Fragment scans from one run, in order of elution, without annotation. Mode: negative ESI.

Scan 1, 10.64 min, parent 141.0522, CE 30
79.4574 100
87.7513 99

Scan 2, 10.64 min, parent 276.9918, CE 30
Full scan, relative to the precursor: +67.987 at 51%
127.0002 100
112.9843 73
141.0153 6
102.0258 5
127.0371 5
96.0441 4
111.8890 4

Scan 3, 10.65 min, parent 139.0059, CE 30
96.9588 100
139.0056 28
105.7030 3

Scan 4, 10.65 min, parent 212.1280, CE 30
148.1121 100
146.0964 46
92.0493 31
141.0004 26
156.0115 23
136.0427 21
212.1242 11

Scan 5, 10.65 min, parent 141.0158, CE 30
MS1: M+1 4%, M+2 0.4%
124.2876 100
99.2063 96

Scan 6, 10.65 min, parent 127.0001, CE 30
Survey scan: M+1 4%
70.8789 100
74.3526 95

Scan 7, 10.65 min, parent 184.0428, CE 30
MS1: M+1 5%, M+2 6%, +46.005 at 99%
184.0428 100
166.0321 13
76.9687 6
94.9794 3
182.0273 2
164.0167 1
116.0338 1
78.9845 1

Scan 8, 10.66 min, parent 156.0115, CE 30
156.0115 100
92.0493 40
88.0025 5
129.0445 2
79.9800 2
78.9721 1

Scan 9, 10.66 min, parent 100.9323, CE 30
100.9324 100
88.1174 1

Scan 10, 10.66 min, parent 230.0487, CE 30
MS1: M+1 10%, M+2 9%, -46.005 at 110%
184.0424 100
215.6709 63
215.6466 53
203.9748 20
91.3296 19
163.0532 18
118.3842 18
76.3862 18

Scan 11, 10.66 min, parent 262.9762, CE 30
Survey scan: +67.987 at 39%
112.9845 100
127.0002 39
220.7076 4
92.4953 3
110.7929 3
75.3146 3

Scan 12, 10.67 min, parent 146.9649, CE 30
143.0761 100

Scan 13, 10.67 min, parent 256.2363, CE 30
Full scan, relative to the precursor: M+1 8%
256.2365 100
184.0428 20
166.0318 3
119.9429 1

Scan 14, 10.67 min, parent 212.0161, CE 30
148.1122 100
146.0965 47
141.0005 33
92.0492 30
156.0114 21
136.0426 18
134.0271 6

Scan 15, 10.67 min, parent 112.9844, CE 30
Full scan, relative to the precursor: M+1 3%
113.0231 100

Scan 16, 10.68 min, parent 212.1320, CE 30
148.1121 100
146.0963 48
141.0005 33
92.0493 30
136.0427 21
156.0114 21
134.0267 6

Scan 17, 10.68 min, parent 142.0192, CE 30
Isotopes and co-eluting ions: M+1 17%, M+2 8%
86.4072 100
70.6824 95
79.9292 93

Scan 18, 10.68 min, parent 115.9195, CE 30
115.9194 100
89.0132 39
99.9242 13
108.8900 7

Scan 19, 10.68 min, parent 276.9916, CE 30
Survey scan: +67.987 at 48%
127.0000 100
112.9844 64
127.0372 5
154.8907 3
141.0169 3
191.0727 3
160.8036 3
94.9567 3

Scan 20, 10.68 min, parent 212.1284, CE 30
148.1121 100
146.0964 41
141.0004 33
92.0493 28
156.0115 20
136.0424 20
134.0269 5

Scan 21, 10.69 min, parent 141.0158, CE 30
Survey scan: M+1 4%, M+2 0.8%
80.1305 100
139.4231 91
86.5761 89

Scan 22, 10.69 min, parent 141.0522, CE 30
104.0948 100
120.1493 93
85.0513 89
104.1138 88
102.9012 77

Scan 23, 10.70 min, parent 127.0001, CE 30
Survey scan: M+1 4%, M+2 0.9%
120.0438 100
103.9813 81
80.9438 80
111.1327 79
116.1446 75
76.0646 73
117.1059 73
96.8700 70
114.1215 69

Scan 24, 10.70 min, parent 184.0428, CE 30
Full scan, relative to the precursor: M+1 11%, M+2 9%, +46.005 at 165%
184.0428 100
166.0322 15
76.9687 6
94.9792 3
182.0269 2
164.0162 2
78.9843 1

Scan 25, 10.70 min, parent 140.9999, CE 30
101.3732 100
86.5612 79

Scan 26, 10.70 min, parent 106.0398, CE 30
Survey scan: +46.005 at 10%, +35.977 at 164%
106.0399 100
94.9609 4
102.3875 4
83.4702 4
87.2118 4

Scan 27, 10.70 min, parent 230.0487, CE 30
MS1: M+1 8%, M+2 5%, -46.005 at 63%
184.0429 100
158.6279 9
220.6428 9
76.0775 8
102.3578 8
77.1538 8
220.6634 8
198.5775 7

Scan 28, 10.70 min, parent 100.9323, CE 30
100.9323 100
90.8715 1

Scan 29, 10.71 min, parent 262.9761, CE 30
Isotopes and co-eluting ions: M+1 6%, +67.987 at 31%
112.9845 100
127.0000 41
220.7108 4
245.0124 3
163.7307 2

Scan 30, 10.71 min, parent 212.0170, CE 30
148.1122 100
146.0966 42
141.0003 31
92.0493 28
156.0116 21
136.0429 21
134.0270 7

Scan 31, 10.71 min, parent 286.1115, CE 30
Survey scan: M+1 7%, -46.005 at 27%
184.0431 100
226.0910 35
201.9801 15
172.9690 15
80.0615 14

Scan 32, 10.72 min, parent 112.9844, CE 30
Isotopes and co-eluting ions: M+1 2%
105.9054 100
82.6574 88

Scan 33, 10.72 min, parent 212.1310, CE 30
148.1121 100
146.0966 40
141.0003 33
92.0493 28
136.0427 21
156.0116 21

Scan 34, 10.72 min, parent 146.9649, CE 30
71.7679 100
105.0447 100

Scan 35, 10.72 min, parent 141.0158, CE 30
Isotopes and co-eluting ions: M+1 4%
71.5817 100
73.6247 98

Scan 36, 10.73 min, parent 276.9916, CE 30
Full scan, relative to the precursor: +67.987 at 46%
127.0002 100
112.9844 58
127.0366 12
141.0161 11
150.0863 3

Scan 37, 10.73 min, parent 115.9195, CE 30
115.9199 100
89.0133 54

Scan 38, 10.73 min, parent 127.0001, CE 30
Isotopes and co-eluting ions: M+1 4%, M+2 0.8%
73.4733 100
100.7509 98
71.5071 98
114.1974 94
76.9703 94
93.4508 89
99.7444 88

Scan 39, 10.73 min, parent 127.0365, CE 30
84.9897 100
88.2859 86
119.4563 81
89.1660 75

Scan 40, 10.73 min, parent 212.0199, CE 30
148.1121 100
146.0965 41
141.0005 30
92.0493 30
136.0425 21
156.0115 18
134.0268 5

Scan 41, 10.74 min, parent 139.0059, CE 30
96.9589 100
139.0060 41
114.8375 4
73.1759 4

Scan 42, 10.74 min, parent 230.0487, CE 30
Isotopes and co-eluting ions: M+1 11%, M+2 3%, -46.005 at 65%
184.0430 100
218.7375 42
82.3434 19
187.1221 19

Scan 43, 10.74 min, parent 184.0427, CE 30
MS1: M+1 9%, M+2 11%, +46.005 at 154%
184.0428 100
166.0321 13
76.9686 5
94.9792 3
182.0272 2
164.0161 1

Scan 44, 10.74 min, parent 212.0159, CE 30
148.1122 100
146.0965 43
141.0005 32
92.0492 25
156.0114 21
136.0425 20

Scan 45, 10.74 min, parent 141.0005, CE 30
97.0516 100
124.9471 97
119.0908 92
106.9424 86
121.1452 78
71.9592 70

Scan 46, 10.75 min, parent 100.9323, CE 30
100.9323 100
78.0377 1

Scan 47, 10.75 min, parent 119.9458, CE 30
79.1568 100

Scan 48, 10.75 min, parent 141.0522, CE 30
114.3172 100
78.9163 78

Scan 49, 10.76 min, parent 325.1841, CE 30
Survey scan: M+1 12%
325.1846 100
183.0119 4
188.9718 1
196.1758 1
131.0472 1

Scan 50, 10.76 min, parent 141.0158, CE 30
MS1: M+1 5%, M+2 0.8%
141.0193 100
99.0053 62
97.8881 45
94.0403 41

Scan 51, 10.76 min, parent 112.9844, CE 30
84.9892 100
78.9714 99
112.9856 89
94.9117 84

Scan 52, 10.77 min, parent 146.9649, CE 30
135.1448 100

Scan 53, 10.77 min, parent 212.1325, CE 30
148.1121 100
146.0964 44
92.0493 31
141.0004 30
156.0117 22
136.0426 22
134.0269 7
212.1341 6

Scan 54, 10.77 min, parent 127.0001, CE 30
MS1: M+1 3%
111.6312 100
124.3276 95

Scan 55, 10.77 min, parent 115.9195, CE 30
115.9194 100
89.0132 34
99.9242 29

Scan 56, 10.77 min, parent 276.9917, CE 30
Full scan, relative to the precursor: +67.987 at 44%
127.0002 100
112.9843 59
127.0365 6
141.0162 4
198.8244 3
109.0077 3
84.9892 2

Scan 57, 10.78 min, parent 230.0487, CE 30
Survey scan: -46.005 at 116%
184.0430 100
218.0576 97
71.8074 49
75.0875 47
112.1572 43

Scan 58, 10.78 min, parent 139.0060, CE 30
96.9589 100
139.0056 39
130.0093 4
73.9385 3

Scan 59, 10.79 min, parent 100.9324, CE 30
100.9324 100
72.0235 1

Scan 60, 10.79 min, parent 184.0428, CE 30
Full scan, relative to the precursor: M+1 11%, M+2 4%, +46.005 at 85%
184.0428 100
166.0321 13
76.9687 5
94.9795 4
182.0268 2
157.0513 1
78.9846 1
113.9248 1

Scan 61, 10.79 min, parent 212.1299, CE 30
148.1122 100
146.0964 43
92.0493 31
141.0004 26
136.0427 23
156.0116 22

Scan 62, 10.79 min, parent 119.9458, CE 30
78.9070 100
79.2372 85

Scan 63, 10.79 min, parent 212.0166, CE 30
148.1121 100
146.0964 43
141.0005 32
92.0493 29
136.0427 23
156.0116 18
134.0267 6

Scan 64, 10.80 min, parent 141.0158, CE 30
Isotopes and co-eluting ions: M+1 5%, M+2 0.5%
137.4841 100
114.6471 92

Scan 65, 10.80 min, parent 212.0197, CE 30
148.1121 100
146.0965 43
141.0005 28
92.0494 27
136.0424 19
156.0116 19
134.0270 6

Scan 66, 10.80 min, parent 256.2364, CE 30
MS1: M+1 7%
256.2364 100
184.0427 18
166.0324 2
238.8638 1
145.1485 1
165.8588 1

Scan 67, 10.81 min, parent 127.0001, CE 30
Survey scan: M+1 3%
75.9647 100

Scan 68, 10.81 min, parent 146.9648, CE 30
78.2495 100
143.5962 89
120.2205 88
120.0005 86
132.4727 77
80.1169 73
87.6876 72

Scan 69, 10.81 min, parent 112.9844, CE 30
84.9894 100
78.2487 97
111.2400 96
97.8310 79
101.7455 79
107.9738 78

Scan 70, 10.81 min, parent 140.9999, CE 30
77.8223 100
71.4531 98
76.8623 96

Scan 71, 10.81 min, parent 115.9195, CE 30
115.9194 100
89.0133 23
99.9246 22
79.9027 5

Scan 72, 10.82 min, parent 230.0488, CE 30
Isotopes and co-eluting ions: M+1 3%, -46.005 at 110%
217.5606 100
184.0436 83
134.2222 41
202.6349 40

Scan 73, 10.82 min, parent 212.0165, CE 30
148.1122 100
146.0965 44
92.0493 32
141.0005 29
156.0115 23
136.0426 22

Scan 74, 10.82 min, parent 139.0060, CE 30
96.9588 100
139.0058 42
113.6766 6
87.9220 4
105.2138 4
77.8030 4

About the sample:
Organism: Homo sapiens
Mass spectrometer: Thermo Q Exactive HF hybrid Orbitrap
Sample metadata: method: reversed phase C18, negative mode; mass range: lowmz; time: 6 days; genotype: HADHA knockout; treatment: fatty acid supplementation; material: iPSC-derived cardiomyocytes
Dataset: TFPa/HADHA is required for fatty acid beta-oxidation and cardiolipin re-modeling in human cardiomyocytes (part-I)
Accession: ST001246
